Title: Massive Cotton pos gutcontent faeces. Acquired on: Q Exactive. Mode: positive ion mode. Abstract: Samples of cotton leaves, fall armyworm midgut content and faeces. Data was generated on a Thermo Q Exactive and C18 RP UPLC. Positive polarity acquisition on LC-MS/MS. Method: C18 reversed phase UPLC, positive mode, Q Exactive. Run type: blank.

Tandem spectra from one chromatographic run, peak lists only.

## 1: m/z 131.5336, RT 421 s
73.0474 , 0.03; 78.9996 , 0.13; 79.0184 , 0.05; 88.0048 , 1.00; 91.0579 , 0.06; 97.0102 , 0.16; 99.0037 , 0.10; 100.0143 , 0.03; 111.0209 , 0.02; 115.9642 , 0.11; 116.9722 , 0.03; 122.0194 , 0.31

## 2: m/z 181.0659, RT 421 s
56.9655 , 0.13; 95.9739 , 0.11; 97.9918 , 0.06; 98.9617 , 0.13; 111.9687 , 0.42; 116.9722 , 1.00; 129.9791 , 0.08; 135.0807 , 0.10; 139.9634 , 0.14; 139.9879 , 0.55; 146.0632 , 0.14; 149.0447 , 0.13; 157.9739 , 0.11; 164.0737 , 0.16

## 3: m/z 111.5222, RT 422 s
56.9655 , 0.05; 60.0452 , 0.02; 78.9995 , 0.24; 79.0185 , 0.04; 79.9973 , 0.13; 88.0048 , 1.00; 89.0025 , 0.74; 97.0100 , 0.13; 98.0076 , 0.06

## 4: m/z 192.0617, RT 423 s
68.9828 , 0.04; 82.0143 , 0.07; 86.9931 , 0.05; 96.9954 , 0.02; 100.0247 , 0.08; 105.9542 , 0.03; 110.0090 , 0.26; 123.9646 , 0.30; 128.0195 , 1.00; 146.0299 , 0.12; 146.9805 , 0.05; 151.0353 , 0.07; 168.9404 , 0.05; 169.0346 , 0.06

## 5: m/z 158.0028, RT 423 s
56.9655 , 0.02; 63.0028 , 0.03; 78.9976 , 0.12; 95.0858 , 0.03; 97.0081 , 0.19; 102.0918 , 0.02; 106.9923 , 0.71; 115.9642 , 0.06; 116.9677 , 0.04; 116.9766 , 0.02; 125.0028 , 1.00; 130.0079 , 0.02; 148.0186 , 0.03; 158.0027 , 0.05

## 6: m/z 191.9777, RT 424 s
82.0143 , 0.07; 86.9932 , 0.05; 100.0247 , 0.06; 105.9543 , 0.04; 110.0091 , 0.28; 123.9646 , 0.31; 128.0195 , 1.00; 146.0298 , 0.13; 146.9806 , 0.08; 148.9772 , 0.03; 150.9296 , 0.03; 151.0351 , 0.07; 168.9404 , 0.04; 169.0345 , 0.07

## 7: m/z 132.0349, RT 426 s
73.0473 , 0.13; 78.9996 , 0.06; 79.9973 , 0.06; 88.0048 , 1.00; 89.0025 , 0.72; 91.0578 , 0.15; 97.0099 , 0.13; 98.0077 , 0.14; 99.0037 , 0.23; 100.0146 , 0.07; 104.0088 , 0.07; 115.9644 , 0.08; 117.9596 , 0.07; 122.0195 , 0.60

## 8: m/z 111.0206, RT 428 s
56.9655 , 0.02; 78.9996 , 0.19; 79.0185 , 0.05; 88.0048 , 1.00; 97.0100 , 0.12

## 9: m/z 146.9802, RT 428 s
64.9279 , 0.11; 105.9541 , 0.07; 113.0509 , 0.03; 122.0193 , 0.03; 123.9646 , 1.00; 124.0151 , 0.89; 126.0195 , 0.03; 142.0257 , 0.05; 146.9805 , 0.04

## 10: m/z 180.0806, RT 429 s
56.9655 , 0.61; 66.9774 , 0.01; 97.9918 , 0.49; 113.9640 , 0.05; 116.0022 , 0.16; 116.9721 , 0.02; 128.9508 , 0.05; 129.9514 , 0.02; 131.9744 , 0.02; 134.0129 , 0.02; 156.9745 , 0.03; 162.0919 , 0.02; 174.9850 , 0.03; 180.0809 , 1.00

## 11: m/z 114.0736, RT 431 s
71.0297 , 0.02; 72.9377 , 0.06; 73.0474 , 1.00; 91.0010 , 0.03; 91.0579 , 0.63; 114.0737 , 0.03

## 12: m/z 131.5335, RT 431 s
73.0474 , 0.06; 78.9996 , 0.16; 79.0184 , 0.05; 88.0048 , 1.00; 89.9405 , 0.03; 91.0580 , 0.07; 97.0102 , 0.16; 99.0038 , 0.10; 100.0144 , 0.04; 104.0092 , 0.04; 111.0206 , 0.04; 115.9645 , 0.12; 116.9721 , 0.04; 122.0195 , 0.32

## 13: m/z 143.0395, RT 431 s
60.9875 , 0.05; 71.9003 , 0.05; 76.8851 , 0.05; 97.0081 , 0.11; 102.0135 , 0.12; 120.0239 , 1.00

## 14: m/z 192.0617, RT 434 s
68.9828 , 0.03; 82.0143 , 0.08; 86.9933 , 0.03; 100.0247 , 0.05; 105.9541 , 0.03; 110.0091 , 0.27; 123.9647 , 0.24; 128.0196 , 1.00; 146.0298 , 0.11; 146.9801 , 0.06; 151.0353 , 0.08; 151.0424 , 0.03; 168.9401 , 0.04; 169.0346 , 0.07

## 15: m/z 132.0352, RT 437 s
73.0474 , 0.09; 78.9996 , 0.07; 79.0184 , 0.05; 79.9973 , 0.10; 88.0048 , 1.00; 89.0025 , 0.67; 91.0577 , 0.15; 97.0099 , 0.15; 98.0077 , 0.09; 99.0037 , 0.18; 115.9643 , 0.14; 116.9723 , 0.07; 117.9597 , 0.07; 122.0195 , 0.48

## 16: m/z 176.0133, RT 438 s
78.9976 , 0.10; 97.0079 , 0.12; 106.9923 , 0.62; 118.0863 , 0.04; 119.0845 , 0.03; 125.0027 , 1.00; 133.0426 , 0.04; 135.0666 , 0.04; 140.0630 , 0.03; 148.0183 , 0.09; 158.0029 , 0.56; 158.8227 , 0.04; 166.0287 , 0.13; 176.0135 , 0.20

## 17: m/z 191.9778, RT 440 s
68.9828 , 0.03; 82.0143 , 0.07; 96.9956 , 0.03; 100.0248 , 0.07; 105.9541 , 0.04; 110.0090 , 0.26; 123.9645 , 0.25; 128.0194 , 1.00; 146.0298 , 0.11; 146.9802 , 0.05; 151.0239 , 0.04; 151.0353 , 0.06; 168.9397 , 0.05; 169.0347 , 0.07

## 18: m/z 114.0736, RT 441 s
62.0244 , 0.03; 71.0297 , 0.06; 72.9377 , 0.05; 73.0474 , 1.00; 75.0266 , 0.02; 91.0013 , 0.03; 91.0578 , 0.63; 114.0736 , 0.02

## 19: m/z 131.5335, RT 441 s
73.0473 , 0.04; 78.9996 , 0.11; 79.0184 , 0.09; 80.9933 , 0.03; 88.0048 , 1.00; 91.0579 , 0.07; 97.0101 , 0.17; 99.0037 , 0.09; 100.0141 , 0.03; 111.0205 , 0.03; 115.9642 , 0.11; 116.9723 , 0.03; 122.0194 , 0.22

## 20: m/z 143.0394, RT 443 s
57.0747 , 0.05; 97.0080 , 0.16; 102.0133 , 0.18; 120.0238 , 1.00

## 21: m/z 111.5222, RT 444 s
56.9654 , 0.05; 60.0451 , 0.02; 78.9995 , 0.19; 79.0186 , 0.04; 79.9973 , 0.17; 88.0048 , 1.00; 89.0025 , 0.65; 89.0402 , 0.02; 97.0100 , 0.10; 98.0079 , 0.05

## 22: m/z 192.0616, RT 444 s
68.9829 , 0.03; 82.0143 , 0.06; 86.9933 , 0.04; 96.9955 , 0.03; 100.0248 , 0.09; 110.0091 , 0.31; 123.9646 , 0.22; 128.0195 , 1.00; 146.0299 , 0.14; 146.9804 , 0.06; 151.0243 , 0.02; 151.0352 , 0.06; 168.9401 , 0.05; 169.0345 , 0.06

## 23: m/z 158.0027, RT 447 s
56.9655 , 0.02; 63.0029 , 0.03; 74.9382 , 0.02; 78.9976 , 0.12; 97.0080 , 0.18; 106.9924 , 0.74; 115.9644 , 0.07; 116.9622 , 0.02; 116.9677 , 0.05; 125.0027 , 1.00; 130.0081 , 0.03; 148.0184 , 0.03; 158.0029 , 0.04

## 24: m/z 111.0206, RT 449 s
56.9655 , 0.03; 60.0450 , 0.02; 78.9995 , 0.23; 79.0184 , 0.04; 88.0048 , 1.00; 97.0100 , 0.10

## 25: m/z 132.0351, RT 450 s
73.0475 , 0.10; 78.9996 , 0.14; 79.9973 , 0.10; 80.9932 , 0.05; 88.0048 , 1.00; 89.0025 , 0.64; 91.0580 , 0.16; 97.0102 , 0.17; 98.0077 , 0.09; 99.0037 , 0.23; 100.0144 , 0.04; 115.9643 , 0.15; 117.9597 , 0.07; 122.0195 , 0.47

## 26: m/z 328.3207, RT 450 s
98.9100 , 0.06; 165.9792 , 0.05; 197.2193 , 0.06; 245.8956 , 0.08; 263.9048 , 1.00; 270.9325 , 0.07; 281.9158 , 0.14; 286.9211 , 0.14

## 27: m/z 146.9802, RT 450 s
56.0780 , 0.03; 56.9112 , 0.03; 64.9279 , 0.10; 104.1104 , 0.02; 105.9542 , 0.13; 118.8544 , 0.03; 119.0855 , 0.04; 121.9791 , 0.03; 122.0195 , 0.04; 123.9646 , 1.00; 124.0151 , 0.96; 142.0253 , 0.06; 146.9801 , 0.06

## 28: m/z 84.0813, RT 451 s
53.0029 , 0.53; 56.0502 , 0.81; 73.9716 , 0.32; 78.9994 , 0.32; 84.0813 , 1.00

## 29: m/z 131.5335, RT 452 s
73.0474 , 0.04; 78.9996 , 0.08; 79.0186 , 0.04; 88.0048 , 1.00; 91.0577 , 0.04; 97.0101 , 0.15; 99.0038 , 0.09; 100.0143 , 0.02; 111.0207 , 0.04; 115.9644 , 0.08; 116.9722 , 0.03; 122.0194 , 0.19

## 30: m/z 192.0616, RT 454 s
68.9827 , 0.03; 82.0142 , 0.06; 86.9932 , 0.03; 100.0246 , 0.07; 105.9541 , 0.03; 110.0090 , 0.32; 123.9647 , 0.19; 128.0194 , 1.00; 146.0298 , 0.10; 146.9801 , 0.03; 151.0241 , 0.02; 151.0351 , 0.06; 168.9400 , 0.04; 169.0344 , 0.05

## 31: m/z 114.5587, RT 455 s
62.0245 , 0.10; 69.0706 , 0.02; 71.0297 , 0.25; 73.0474 , 0.96; 74.0471 , 0.10; 74.0508 , 0.09; 91.0014 , 0.04; 91.0578 , 1.00; 92.0575 , 0.12; 92.0612 , 0.07

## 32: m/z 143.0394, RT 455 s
72.0810 , 0.05; 97.0082 , 0.11; 102.0134 , 0.11; 118.9672 , 0.07; 120.0239 , 1.00

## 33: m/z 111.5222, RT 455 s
56.9655 , 0.06; 60.0450 , 0.02; 78.9995 , 0.21; 79.0184 , 0.05; 79.9973 , 0.12; 88.0047 , 1.00; 89.0025 , 0.60; 93.0022 , 0.02; 97.0100 , 0.09; 98.0076 , 0.07

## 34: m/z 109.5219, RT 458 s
77.0018 , 0.02; 77.9994 , 0.79; 86.0069 , 0.03; 87.0046 , 1.00

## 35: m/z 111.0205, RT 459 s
56.9655 , 0.03; 60.0450 , 0.03; 78.9995 , 0.25; 79.0184 , 0.05; 88.0048 , 1.00; 97.0100 , 0.11

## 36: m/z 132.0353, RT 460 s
73.0474 , 0.10; 78.9996 , 0.09; 79.9972 , 0.08; 80.9932 , 0.06; 88.0048 , 1.00; 89.0025 , 0.70; 91.0577 , 0.09; 97.0098 , 0.13; 98.0076 , 0.10; 99.0037 , 0.19; 115.9642 , 0.10; 116.9721 , 0.06; 117.9595 , 0.07; 122.0195 , 0.44

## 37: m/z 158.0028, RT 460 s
74.9381 , 0.04; 78.9976 , 0.13; 95.0855 , 0.02; 97.0081 , 0.20; 106.9923 , 0.79; 115.9643 , 0.07; 116.9622 , 0.03; 116.9677 , 0.06; 125.0027 , 1.00; 148.0187 , 0.04; 158.0031 , 0.05

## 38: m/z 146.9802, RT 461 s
64.9278 , 0.15; 82.9384 , 0.03; 105.9541 , 0.09; 123.9645 , 1.00; 124.0151 , 0.89; 142.0255 , 0.07; 146.9803 , 0.06

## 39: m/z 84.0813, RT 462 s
53.0028 , 0.36; 56.0502 , 0.84; 76.8952 , 0.33; 84.0812 , 1.00

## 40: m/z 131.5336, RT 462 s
73.0473 , 0.03; 78.9995 , 0.11; 79.0185 , 0.05; 88.0048 , 1.00; 91.0577 , 0.03; 97.0101 , 0.18; 99.0037 , 0.07; 100.0142 , 0.02; 111.0205 , 0.04; 115.9642 , 0.11; 116.9719 , 0.03; 122.0195 , 0.23

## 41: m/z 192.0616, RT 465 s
82.0143 , 0.05; 86.9932 , 0.03; 100.0247 , 0.06; 105.0037 , 0.02; 105.9542 , 0.02; 110.0090 , 0.27; 123.9646 , 0.17; 128.0194 , 1.00; 146.0300 , 0.11; 146.9803 , 0.03; 150.9297 , 0.03; 151.0353 , 0.06; 168.9399 , 0.04; 169.0347 , 0.07

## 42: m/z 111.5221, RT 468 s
56.9654 , 0.04; 60.0450 , 0.04; 78.9995 , 0.21; 79.0184 , 0.05; 79.9972 , 0.15; 88.0048 , 1.00; 89.0025 , 0.66; 97.0100 , 0.11; 98.0078 , 0.09

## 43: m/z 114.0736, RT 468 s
62.0245 , 0.04; 71.0297 , 0.09; 72.9377 , 0.06; 73.0474 , 1.00; 91.0011 , 0.03; 91.0579 , 0.81; 114.0736 , 0.04

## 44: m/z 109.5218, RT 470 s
77.0017 , 0.03; 77.9994 , 0.74; 87.0046 , 1.00

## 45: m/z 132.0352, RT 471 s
73.0475 , 0.07; 78.9997 , 0.12; 79.9974 , 0.09; 88.0048 , 1.00; 89.0025 , 0.68; 91.0579 , 0.11; 97.0101 , 0.10; 98.0077 , 0.09; 99.0037 , 0.12; 100.0145 , 0.07; 115.9643 , 0.10; 116.9725 , 0.04; 117.9598 , 0.08; 122.0194 , 0.36

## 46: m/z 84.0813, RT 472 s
53.0029 , 0.35; 56.0502 , 1.00; 74.0266 , 0.37; 84.0813 , 0.81

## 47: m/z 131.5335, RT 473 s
73.0473 , 0.02; 78.9996 , 0.11; 79.0183 , 0.07; 88.0048 , 1.00; 91.0578 , 0.03; 97.0102 , 0.15; 99.0038 , 0.07; 100.0144 , 0.03; 111.0206 , 0.04; 115.9643 , 0.10; 116.9721 , 0.03; 122.0194 , 0.17

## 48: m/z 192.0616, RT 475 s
68.9827 , 0.03; 82.0143 , 0.05; 96.9956 , 0.03; 100.0248 , 0.07; 110.0091 , 0.24; 113.9640 , 0.02; 123.9647 , 0.16; 128.0195 , 1.00; 146.0299 , 0.13; 146.9803 , 0.05; 151.0245 , 0.03; 151.0353 , 0.08; 168.9400 , 0.03; 169.0346 , 0.07

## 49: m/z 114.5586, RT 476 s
62.0244 , 0.09; 69.0705 , 0.02; 71.0297 , 0.23; 73.0474 , 1.00; 74.0469 , 0.07; 74.0508 , 0.05; 91.0010 , 0.04; 91.0579 , 0.84; 92.0579 , 0.09; 92.0612 , 0.08

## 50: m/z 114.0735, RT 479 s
62.0244 , 0.02; 71.0297 , 0.11; 72.9377 , 0.06; 73.0474 , 1.00; 81.9961 , 0.03; 91.0009 , 0.04; 91.0579 , 0.75; 114.0736 , 0.05

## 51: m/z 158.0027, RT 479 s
63.0027 , 0.03; 74.9381 , 0.03; 78.9975 , 0.11; 97.0081 , 0.16; 100.0245 , 0.02; 106.9923 , 0.70; 115.9644 , 0.08; 116.9621 , 0.03; 116.9676 , 0.06; 125.0027 , 1.00; 130.0079 , 0.03; 148.0184 , 0.04; 158.0031 , 0.04

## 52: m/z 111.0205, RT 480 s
56.9655 , 0.02; 78.9995 , 0.24; 79.0185 , 0.03; 88.0048 , 1.00; 97.0100 , 0.10

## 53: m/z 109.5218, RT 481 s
72.9377 , 0.03; 74.9982 , 0.02; 77.9994 , 0.92; 86.0070 , 0.03; 87.0046 , 1.00; 96.0098 , 0.02

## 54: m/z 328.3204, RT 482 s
95.0160 , 0.07; 105.9183 , 0.07; 156.1977 , 0.06; 182.8533 , 0.06; 187.0605 , 0.06; 190.8871 , 0.08; 217.8071 , 0.08; 217.8328 , 0.09; 245.8948 , 0.08; 263.9048 , 1.00; 263.9272 , 0.07; 281.9151 , 0.18; 286.9199 , 0.14; 304.9308 , 0.08

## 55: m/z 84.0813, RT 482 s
56.0502 , 1.00; 60.9741 , 0.29; 84.0813 , 0.65

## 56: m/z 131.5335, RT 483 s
73.0474 , 0.03; 78.9995 , 0.12; 79.0185 , 0.06; 88.0048 , 1.00; 97.0099 , 0.17; 99.0038 , 0.05; 100.0145 , 0.03; 111.0207 , 0.04; 115.9643 , 0.12; 116.9721 , 0.03; 122.0194 , 0.17

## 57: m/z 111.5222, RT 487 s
56.9655 , 0.03; 60.0450 , 0.04; 78.9995 , 0.23; 79.0186 , 0.04; 79.9973 , 0.15; 88.0047 , 1.00; 89.0025 , 0.61; 97.0100 , 0.08; 98.0076 , 0.04

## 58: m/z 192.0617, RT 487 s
68.9828 , 0.03; 82.0143 , 0.07; 86.9930 , 0.03; 100.0249 , 0.07; 110.0090 , 0.27; 123.9647 , 0.14; 128.0194 , 1.00; 146.0297 , 0.13; 146.9805 , 0.03; 151.0243 , 0.03; 151.0354 , 0.11; 160.0480 , 0.03; 168.9400 , 0.03; 169.0345 , 0.06

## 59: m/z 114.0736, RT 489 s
62.0244 , 0.05; 71.0297 , 0.10; 72.9377 , 0.08; 73.0474 , 1.00; 91.0011 , 0.04; 91.0579 , 0.88; 114.0737 , 0.07

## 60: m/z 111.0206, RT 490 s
56.9655 , 0.02; 60.0451 , 0.02; 77.9993 , 0.02; 78.9995 , 0.26; 79.0184 , 0.04; 88.0048 , 1.00; 97.0100 , 0.08

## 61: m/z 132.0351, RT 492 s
73.0474 , 0.04; 78.9996 , 0.08; 79.0186 , 0.04; 79.9973 , 0.09; 80.9934 , 0.04; 88.0048 , 1.00; 89.0025 , 0.66; 91.0578 , 0.06; 97.0103 , 0.12; 98.0078 , 0.12; 99.0037 , 0.14; 115.9643 , 0.09; 117.9597 , 0.08; 122.0194 , 0.29

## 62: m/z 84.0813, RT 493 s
56.0501 , 0.96; 60.0047 , 0.34; 84.0813 , 1.00

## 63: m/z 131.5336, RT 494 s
73.0472 , 0.02; 78.9995 , 0.14; 79.0184 , 0.05; 88.0048 , 1.00; 91.0577 , 0.03; 97.0101 , 0.15; 99.0036 , 0.05; 100.0143 , 0.03; 111.0204 , 0.04; 115.9644 , 0.09; 116.9720 , 0.04; 122.0194 , 0.15

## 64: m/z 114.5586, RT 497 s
62.0245 , 0.18; 69.0704 , 0.05; 71.0297 , 0.44; 72.0814 , 0.04; 73.0474 , 0.75; 74.0470 , 0.09; 74.0506 , 0.07; 80.0347 , 0.02; 81.9964 , 0.02; 91.0579 , 1.00; 92.0574 , 0.12; 92.0611 , 0.08; 96.0812 , 0.02

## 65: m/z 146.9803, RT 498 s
64.9279 , 0.08; 89.9297 , 0.03; 105.9542 , 0.08; 106.0690 , 0.04; 123.9646 , 1.00; 124.0152 , 0.93; 133.9602 , 0.04; 142.0256 , 0.05; 146.9806 , 0.08

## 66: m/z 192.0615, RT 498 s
68.9828 , 0.02; 82.0145 , 0.06; 100.0248 , 0.07; 105.9544 , 0.03; 110.0090 , 0.30; 118.0355 , 0.02; 123.9645 , 0.14; 128.0195 , 1.00; 146.0299 , 0.12; 146.9805 , 0.03; 151.0243 , 0.02; 151.0353 , 0.08; 168.9404 , 0.06; 169.0346 , 0.06

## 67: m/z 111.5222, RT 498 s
56.9655 , 0.04; 58.9445 , 0.02; 60.0451 , 0.03; 70.0132 , 0.03; 78.9996 , 0.22; 79.0184 , 0.04; 79.9972 , 0.17; 88.0048 , 1.00; 89.0025 , 0.66; 97.0099 , 0.09; 98.0079 , 0.07

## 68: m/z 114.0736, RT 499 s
62.0245 , 0.07; 71.0297 , 0.19; 72.9378 , 0.08; 73.0474 , 0.85; 75.0266 , 0.03; 81.9963 , 0.03; 91.0011 , 0.08; 91.0579 , 1.00; 93.0371 , 0.03; 114.0735 , 0.07

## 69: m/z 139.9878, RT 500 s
51.9130 , 0.02; 56.9655 , 0.04; 57.9354 , 0.10; 67.0955 , 0.02; 75.9464 , 0.02; 98.9617 , 0.13; 105.8967 , 0.02; 116.9722 , 1.00; 126.9676 , 0.03; 139.9882 , 0.07

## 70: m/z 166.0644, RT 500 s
56.9654 , 0.09; 84.0119 , 0.50; 97.9916 , 0.07; 100.0247 , 0.21; 102.0223 , 0.90; 113.0436 , 0.08; 115.9644 , 0.07; 120.0327 , 0.27; 122.0493 , 0.10; 125.0381 , 0.16; 133.1011 , 0.18; 142.9670 , 1.00; 143.1153 , 0.06; 151.0756 , 0.07

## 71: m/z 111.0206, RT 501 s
56.9653 , 0.04; 60.0450 , 0.02; 70.0132 , 0.02; 77.9992 , 0.02; 78.9995 , 0.35; 88.0048 , 1.00; 97.0100 , 0.09

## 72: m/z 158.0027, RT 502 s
63.0028 , 0.03; 74.9381 , 0.05; 78.9975 , 0.12; 97.0080 , 0.18; 106.9923 , 0.73; 115.9643 , 0.10; 116.9621 , 0.04; 116.9675 , 0.08; 116.9766 , 0.03; 125.0027 , 1.00; 130.0080 , 0.04; 133.9751 , 0.02; 148.0186 , 0.05; 158.0028 , 0.05

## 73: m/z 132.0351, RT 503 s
78.9996 , 0.12; 79.0182 , 0.06; 79.9972 , 0.10; 88.0048 , 1.00; 89.0025 , 0.80; 97.0102 , 0.15; 98.0076 , 0.07; 99.0037 , 0.15; 100.0144 , 0.06; 111.0207 , 0.04; 112.0181 , 0.05; 115.9644 , 0.15; 117.9598 , 0.06; 122.0196 , 0.32

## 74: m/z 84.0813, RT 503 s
53.0029 , 0.31; 56.0501 , 1.00; 64.0408 , 0.19; 84.0813 , 0.83

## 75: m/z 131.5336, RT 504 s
78.9995 , 0.13; 79.0185 , 0.04; 88.0048 , 1.00; 97.0101 , 0.13; 99.0036 , 0.07; 100.0143 , 0.03; 111.0207 , 0.03; 115.9642 , 0.10; 116.9722 , 0.02; 122.0195 , 0.13

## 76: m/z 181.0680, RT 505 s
56.9655 , 0.05; 91.0547 , 0.03; 97.9917 , 0.04; 98.9617 , 0.10; 111.9687 , 0.16; 116.9721 , 0.79; 131.0857 , 1.00; 139.9631 , 0.04; 139.9879 , 0.46; 146.0633 , 0.08; 157.9737 , 0.04; 163.0388 , 0.03; 164.0740 , 0.09; 181.0681 , 0.83

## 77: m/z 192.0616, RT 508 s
68.9826 , 0.02; 82.0144 , 0.07; 86.9932 , 0.03; 96.9955 , 0.03; 100.0247 , 0.08; 110.0090 , 0.30; 123.9645 , 0.14; 128.0194 , 1.00; 146.0298 , 0.12; 146.9803 , 0.04; 151.0352 , 0.09; 166.9873 , 0.02; 168.9394 , 0.03; 169.0346 , 0.06

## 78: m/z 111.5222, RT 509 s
60.0449 , 0.04; 78.9995 , 0.22; 79.0185 , 0.06; 79.9973 , 0.19; 80.0349 , 0.04; 88.0048 , 1.00; 89.0025 , 0.71; 97.0100 , 0.10; 98.0077 , 0.07

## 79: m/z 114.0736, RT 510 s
61.0111 , 0.02; 62.0244 , 0.09; 71.0297 , 0.29; 72.9377 , 0.08; 73.0474 , 0.76; 79.0546 , 0.02; 81.9961 , 0.03; 90.9481 , 0.03; 91.0011 , 0.10; 91.0579 , 1.00; 93.0371 , 0.03; 100.0063 , 0.04; 114.0736 , 0.08

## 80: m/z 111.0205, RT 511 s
56.9655 , 0.04; 60.0451 , 0.02; 78.9996 , 0.21; 79.0186 , 0.04; 88.0048 , 1.00; 97.0100 , 0.12

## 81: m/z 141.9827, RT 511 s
59.9310 , 0.10; 100.9572 , 0.15; 113.9638 , 0.15; 118.9676 , 1.00; 141.9835 , 0.06

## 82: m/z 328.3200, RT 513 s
78.9176 , 0.06; 95.1116 , 0.06; 217.8318 , 0.09; 217.8435 , 0.08; 245.8944 , 0.10; 263.9049 , 1.00; 281.9163 , 0.13; 286.9211 , 0.16; 301.9720 , 0.06; 311.3242 , 0.06

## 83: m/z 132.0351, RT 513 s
78.9996 , 0.10; 79.0184 , 0.04; 79.9971 , 0.10; 88.0047 , 1.00; 89.0025 , 0.69; 97.0099 , 0.15; 98.0076 , 0.15; 99.0036 , 0.15; 111.0207 , 0.05; 112.0183 , 0.06; 115.9645 , 0.12; 116.9721 , 0.05; 117.9596 , 0.08; 122.0194 , 0.31

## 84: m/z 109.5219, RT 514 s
77.0016 , 0.02; 77.9994 , 0.77; 86.0069 , 0.03; 87.0046 , 1.00

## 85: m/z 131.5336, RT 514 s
69.9944 , 0.02; 78.9995 , 0.15; 79.0185 , 0.06; 88.0048 , 1.00; 97.0100 , 0.16; 99.0035 , 0.04; 111.0205 , 0.04; 115.9645 , 0.08; 116.9723 , 0.03; 122.0195 , 0.13

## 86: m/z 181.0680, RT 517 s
56.9655 , 0.04; 57.9355 , 0.03; 97.9916 , 0.03; 98.9618 , 0.07; 98.9757 , 0.03; 111.9687 , 0.10; 116.9722 , 0.63; 131.0857 , 1.00; 139.9634 , 0.04; 139.9879 , 0.34; 146.0633 , 0.05; 157.9737 , 0.03; 164.0737 , 0.08; 181.0681 , 0.72

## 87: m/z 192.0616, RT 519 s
82.0143 , 0.06; 86.9933 , 0.05; 100.0248 , 0.06; 109.9033 , 0.03; 110.0090 , 0.31; 123.9645 , 0.14; 128.0194 , 1.00; 146.0299 , 0.10; 146.9803 , 0.03; 151.0240 , 0.02; 151.0355 , 0.08; 160.0486 , 0.03; 168.9398 , 0.03; 169.0344 , 0.06

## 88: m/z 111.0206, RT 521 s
56.9654 , 0.02; 60.0449 , 0.02; 78.9996 , 0.29; 79.0183 , 0.05; 88.0048 , 1.00; 97.0100 , 0.11

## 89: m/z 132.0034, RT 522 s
78.9994 , 0.10; 79.0183 , 0.08; 79.9974 , 0.13; 88.0048 , 1.00; 89.0025 , 0.68; 97.0102 , 0.18; 98.0077 , 0.11; 99.0037 , 0.07; 100.0142 , 0.06; 112.0181 , 0.04; 115.9644 , 0.14; 116.9720 , 0.05; 117.9597 , 0.06; 122.0194 , 0.29

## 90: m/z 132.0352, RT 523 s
78.9995 , 0.13; 79.0184 , 0.07; 79.9972 , 0.12; 88.0048 , 1.00; 89.0025 , 0.86; 97.0100 , 0.18; 98.0076 , 0.14; 99.0037 , 0.11; 100.0145 , 0.05; 111.0206 , 0.07; 115.9642 , 0.15; 116.9722 , 0.06; 117.9599 , 0.06; 122.0195 , 0.27

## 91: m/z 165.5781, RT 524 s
83.0152 , 0.25; 84.0119 , 0.35; 100.0247 , 0.28; 101.0253 , 0.48; 102.0224 , 0.70; 109.1016 , 0.13; 113.0439 , 0.27; 120.0327 , 0.18; 121.9872 , 0.12; 122.0492 , 0.34; 125.0380 , 0.13; 137.0962 , 0.12; 142.0256 , 0.25; 142.9669 , 1.00
